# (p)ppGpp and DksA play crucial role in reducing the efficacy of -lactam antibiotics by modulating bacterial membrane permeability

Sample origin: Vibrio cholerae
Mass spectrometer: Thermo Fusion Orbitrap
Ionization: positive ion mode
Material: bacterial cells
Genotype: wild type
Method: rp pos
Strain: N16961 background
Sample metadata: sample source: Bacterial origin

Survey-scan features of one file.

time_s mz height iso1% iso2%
585 273.1098 1.6e5 - -
585 272.2585 1.2e5 - -
585 244.2272 5.7e4 - -
587 369.3113 6.9e5 23 -
587 329.1877 1.9e5 - -
587 318.3156 1.4e5 - -
587 228.1958 1.1e5 - -
587 185.1148 1.1e5 - -
587 251.1266 9.6e4 - -
587 229.1429 5.3e4 - -
589 392.2544 7.5e5 - -
589 179.1431 6.8e5 12 -
589 409.2810 3.2e5 - -
589 299.1829 8.2e4 - -
589 256.2999 7.9e4 - -
589 921.1737 6.9e4 158 -
589 213.1250 5.1e4 - -
590 414.2364 6.7e5 - -
590 343.2956 5.9e5 - -
590 341.0608 1.2e5 - -
590 319.0788 8.9e4 - -
590 157.0835 6.2e4 - -
590 255.0588 5.8e4 - -
590 336.1053 5.7e4 - -
592 243.1355 9.1e4 - -
592 253.1410 8.0e4 - -
592 214.2529 7.9e4 - -
594 372.2746 1.4e5 - -
594 492.2335 5.4e4 - -
596 332.3314 4.4e7 24 3
596 203.1431 1.1e6 16 -
596 199.1693 8.8e5 14 -
596 221.1512 6.7e5 13 -
596 225.1250 3.8e5 12 -
596 261.1461 3.5e5 - -
596 181.1587 2.6e5 17 -
596 316.3211 1.2e5 - -
596 317.1411 6.0e4 - -
597 251.1644 4.7e5 17 -
597 287.2007 1.4e5 - -
